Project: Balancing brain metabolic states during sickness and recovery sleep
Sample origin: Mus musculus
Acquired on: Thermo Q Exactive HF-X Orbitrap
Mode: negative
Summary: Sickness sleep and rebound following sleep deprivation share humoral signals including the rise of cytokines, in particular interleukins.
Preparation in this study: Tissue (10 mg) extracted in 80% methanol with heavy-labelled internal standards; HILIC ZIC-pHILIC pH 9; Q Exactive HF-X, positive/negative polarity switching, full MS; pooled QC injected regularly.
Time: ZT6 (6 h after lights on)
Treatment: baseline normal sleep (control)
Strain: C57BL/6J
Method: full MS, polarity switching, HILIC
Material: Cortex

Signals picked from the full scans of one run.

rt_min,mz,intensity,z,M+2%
18.81,174.9610,8.6e5,-,-
18.83,94.9902,2.2e6,-,-
18.83,146.0457,3.7e5,-,-
18.84,179.0559,1.3e6,-,-
18.84,89.0243,1.0e6,-,-
18.84,216.9251,9.4e5,-,-
18.84,109.0406,7.0e5,-,-
18.86,115.0763,4.2e6,-,-
18.90,157.1232,3.6e6,-,-
18.90,143.1076,2.8e6,-,-
18.90,78.9590,2.8e6,-,-
18.90,374.8783,1.6e6,-,-
18.90,94.9928,7.5e5,-,-
18.92,216.9251,9.3e5,-,-
18.96,157.1232,3.4e6,-,-
18.96,78.9590,2.5e6,-,-
18.98,96.9695,2.0e6,-,-
18.99,86.9746,4.4e6,-,-
18.99,115.0763,4.2e6,-,-
18.99,87.0451,2.9e6,-,-
18.99,174.9529,5.1e5,-,-
19.01,196.9384,2.4e6,-,-
19.01,129.0919,2.1e6,-,-
19.01,106.0409,5.7e5,-,-
19.01,83.0250,5.1e5,-,-
19.03,392.8767,1.4e6,1,-
19.03,94.9925,8.2e5,-,-
19.05,174.0407,2.8e6,-,-
19.07,138.0195,3.3e6,-,-
19.07,73.0294,1.7e6,-,-
19.07,89.0244,9.7e5,-,-
19.09,94.9806,4.6e6,-,-
19.09,116.9284,1.7e6,-,-
19.15,91.0220,4.1e6,-,-
19.15,121.0294,3.6e6,-,-
19.15,84.0090,1.3e6,-,-
19.15,86.9747,1.1e6,-,-
19.17,234.9233,2.7e6,-,-
19.18,138.0195,3.5e6,-,-
19.18,143.1076,2.9e6,-,-
19.18,196.9385,2.7e6,-,-
19.18,212.9125,7.1e5,-,-
19.18,394.8842,3.8e5,-,-
19.20,252.9339,1.2e6,-,-
19.24,112.0515,1.8e6,-,-
19.24,86.9746,8.3e5,-,-
19.26,116.9284,3.6e6,-,-
19.26,265.1478,2.3e6,1,4
19.26,325.1841,8.8e5,1,-
19.26,311.1685,8.7e5,1,-
19.26,339.1996,3.8e5,1,-
19.26,330.9112,3.8e5,-,-
19.28,115.0763,4.2e6,-,-
19.28,255.2328,2.7e6,-,-
19.28,170.9968,4.4e5,-,-
19.30,264.1603,3.7e5,1,-
19.30,235.1213,3.6e5,1,-
19.34,91.0220,4.0e6,-,-
19.34,194.9057,2.4e6,-,-
19.34,96.9695,2.0e6,-,-
19.36,101.0607,3.8e6,-,-
19.36,205.1596,7.3e5,1,-
19.36,102.0559,6.3e5,-,-
19.36,233.1909,3.9e5,1,-
19.37,248.9731,1.4e6,-,-
19.37,172.9577,6.2e5,-,-
19.37,105.9358,4.6e5,-,-
19.41,101.0606,3.6e6,-,-
19.41,86.9746,6.1e5,-,-
19.43,91.0220,4.2e6,-,-
19.43,166.9935,1.1e6,-,-
19.45,194.9056,2.8e6,-,-
19.47,93.0345,3.5e6,-,-
19.47,87.0450,2.9e6,-,-
19.47,112.0515,1.9e6,-,-
19.47,195.9056,4.2e5,1,-
19.49,143.1075,2.8e6,-,-
19.49,78.9590,6.7e5,-,-
19.49,95.9800,4.4e5,-,-
19.51,101.0606,3.8e6,-,-
19.53,272.8830,5.4e5,-,-
19.55,121.0294,3.6e6,-,-
19.55,141.0111,4.9e5,1,32
19.57,135.9449,1.1e6,-,-
19.57,95.9800,3.8e5,-,-
19.60,86.9746,5.2e5,-,-
19.62,87.0450,2.9e6,-,-
19.62,152.0351,4.5e5,-,-
19.66,179.0559,8.1e5,-,-
19.66,351.3108,7.1e5,-,-
19.66,117.9285,5.8e5,-,-
19.68,137.9404,5.8e5,-,-
19.70,121.0293,3.7e6,-,-
19.72,143.1076,2.9e6,-,-
19.72,96.9695,2.0e6,-,-
19.76,76.9700,3.7e5,-,-
19.78,116.9285,4.3e6,-,-
19.85,91.0220,4.4e6,-,-
19.85,87.0450,3.1e6,-,-
19.85,194.9056,2.1e6,-,-
19.85,73.0294,1.9e6,-,-
19.85,135.9449,1.5e6,-,-
19.85,95.9801,4.4e5,-,-
19.87,84.0090,1.2e6,-,-
19.89,76.9700,3.5e5,-,-
19.91,121.0294,3.6e6,1,-
19.91,233.8715,5.7e5,-,-
19.93,93.0345,3.5e6,-,-
19.93,219.1752,3.0e6,-,-
19.93,174.0406,2.6e6,-,-
19.93,135.9449,1.4e6,-,-
19.99,115.0763,4.5e6,-,-
19.99,116.9284,4.1e6,-,-
19.99,121.0294,3.5e6,-,-
20.05,174.0406,2.6e6,-,-
20.05,135.9449,1.3e6,-,-
20.07,116.9284,4.1e6,-,-
20.07,91.0220,4.0e6,-,-
20.12,93.0345,3.5e6,-,-
20.12,73.0294,1.9e6,-,-
20.12,166.9935,1.2e6,-,-
20.12,84.0090,1.2e6,-,-
20.14,91.0219,4.0e6,-,-
20.14,121.0293,3.7e6,-,-
20.20,93.0344,3.4e6,-,-
20.20,133.0141,5.7e5,-,-
20.22,219.1752,2.9e6,-,-
20.22,255.2328,2.4e6,-,-
20.24,101.0606,4.0e6,-,-
20.24,179.0559,7.8e5,-,-
20.26,116.9284,3.6e6,-,-
20.30,121.0293,3.8e6,-,-
20.39,101.0606,4.1e6,-,-
20.39,87.0450,3.3e6,-,-
20.39,219.1752,3.3e6,-,-
20.39,96.9695,1.9e6,-,-
20.39,106.0409,1.7e6,-,-
20.41,121.0293,4.0e6,-,-
20.41,93.0344,3.7e6,-,-
20.41,73.0294,1.9e6,-,-
20.41,152.0351,4.5e5,-,-
20.43,85.0294,4.5e5,-,-
20.45,116.9284,3.1e6,-,-
20.45,135.9449,1.1e6,-,-
20.47,174.0406,3.2e6,-,-
20.47,112.0515,1.9e6,-,-
20.47,106.0409,1.9e6,-,-
20.51,93.0345,3.6e6,-,-
20.51,93.0012,7.2e5,-,-
20.55,166.9935,9.5e5,-,-
20.56,129.0919,2.5e6,-,-
20.56,96.9695,1.9e6,-,-
20.56,109.0406,7.7e5,-,-
20.58,101.0607,3.7e6,-,-
20.58,116.9284,2.8e6,-,-
20.70,112.9855,7.8e5,-,-
20.70,105.0556,4.9e5,-,-
20.72,96.9696,1.8e6,-,-
20.76,93.0345,3.7e6,-,-
20.76,106.0410,2.1e6,-,-
20.76,115.0400,8.2e5,-,-
20.78,101.0607,4.3e6,-,-
20.78,121.0294,4.3e6,-,-
20.78,129.0920,2.5e6,-,-
20.78,96.9695,1.9e6,-,-
20.78,112.0515,1.8e6,-,-
20.79,87.0451,3.7e6,-,-
20.79,73.0294,2.1e6,-,-
20.87,85.0294,6.9e5,-,-
20.89,143.1076,3.4e6,-,-
20.91,106.0409,1.7e6,-,-
20.93,121.0294,3.7e6,-,-
20.99,174.0406,3.2e6,-,-
20.99,112.0515,1.7e6,-,-
21.01,106.0409,2.9e6,-,-
21.01,166.9936,1.1e6,-,-
21.01,135.9449,1.0e6,-,-
21.02,255.2328,3.1e6,-,-
21.06,101.0607,4.2e6,-,-
21.06,121.0294,4.0e6,-,-
21.08,84.0090,1.1e6,-,-
21.10,93.0345,3.8e6,-,-
21.12,166.9935,1.2e6,-,-
21.20,255.2328,3.1e6,-,-
21.20,96.9695,1.8e6,-,-
21.22,106.0409,2.4e6,-,-
21.23,129.0920,2.5e6,-,-
21.27,73.0294,2.1e6,-,-
21.29,101.0607,4.5e6,-,-
21.29,121.0293,4.1e6,-,-
21.31,166.9935,1.2e6,-,-
21.39,107.0362,3.0e6,-,-
21.39,109.0406,1.9e6,1,-
21.39,132.0566,1.5e6,1,-
21.39,163.0624,1.4e6,-,-
21.39,83.0250,1.3e6,1,-
21.39,121.0518,1.3e6,-,-
21.39,145.0518,1.1e6,-,-
21.39,136.0515,1.1e6,-,-
21.39,148.0515,1.1e6,-,-
